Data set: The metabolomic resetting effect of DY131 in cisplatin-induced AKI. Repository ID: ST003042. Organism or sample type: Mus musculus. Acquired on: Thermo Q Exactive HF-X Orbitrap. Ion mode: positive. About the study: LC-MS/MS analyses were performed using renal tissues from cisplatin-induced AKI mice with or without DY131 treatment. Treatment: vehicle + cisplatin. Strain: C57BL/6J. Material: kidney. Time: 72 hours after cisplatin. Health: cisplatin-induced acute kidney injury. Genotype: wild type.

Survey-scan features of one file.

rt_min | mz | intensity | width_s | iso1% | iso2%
4.90 | 118.1 | 1.1e8 | 5 | 5 | -
4.90 | 235.2 | 2.9e6 | 4 | 11 | -
4.90 | 140.1 | 1.2e6 | 5 | - | -
4.90 | 127.1 | 1.1e6 | 4 | - | -
4.90 | 156.0 | 6.5e5 | 5 | - | -
4.93 | 190.1 | 6.4e5 | 6 | - | -
4.97 | 276.2 | 5.6e5 | 5 | 15 | -
4.99 | 132.1 | 1.8e7 | 6 | - | -
4.99 | 86.1 | 4.8e6 | 6 | - | -
5.02 | 186.1 | 5.2e5 | 4 | - | -
5.04 | 165.1 | 1.5e6 | 27 | - | -
5.04 | 117.1 | 4.6e5 | 6 | - | -
5.05 | 181.0 | 4.6e6 | 23 | - | -
5.05 | 218.1 | 3.7e6 | 4 | 10 | -
5.08 | 282.1 | 6.6e6 | 5 | 11 | -
5.08 | 130.1 | 2.0e6 | 18 | 5 | -
5.08 | 99.1 | 6.4e5 | 17 | - | -
5.11 | 112.1 | 4.8e5 | 21 | - | -
5.13 | 111.1 | 4.3e5 | 11 | - | -
5.14 | 136.1 | 5.0e6 | 13 | - | -
5.16 | 150.1 | 5.0e6 | 5 | 5 | 4
5.16 | 222.1 | 1.4e6 | 25 | - | -
5.16 | 133.0 | 9.1e5 | 6 | 17 | -
5.21 | 288.1 | 2.0e6 | 4 | 14 | -
5.22 | 84.0 | 1.1e6 | 4 | - | -
5.24 | 162.1 | 1.6e7 | 7 | 6 | -
5.24 | 116.1 | 1.1e6 | 5 | - | -
5.24 | 145.0 | 5.5e5 | 10 | - | -
5.25 | 104.1 | 2.2e7 | 4 | - | -
5.25 | 171.1 | 1.2e6 | 7 | - | -
5.27 | 176.2 | 1.8e6 | 5 | 10 | -
5.30 | 126.0 | 2.1e8 | 4 | 2 | 4
5.30 | 137.1 | 5.0e7 | 4 | 7 | -
5.30 | 167.0 | 2.1e7 | 4 | 4 | 4
5.30 | 251.0 | 1.3e7 | 4 | 3 | 9
5.30 | 143.1 | 3.8e6 | 4 | - | -
5.30 | 501.1 | 2.3e6 | 4 | 14 | 16
5.30 | 626.1 | 2.0e6 | 4 | 17 | 21
5.30 | 108.0 | 1.6e6 | 4 | - | -
5.30 | 276.1 | 1.1e6 | 4 | 10 | -
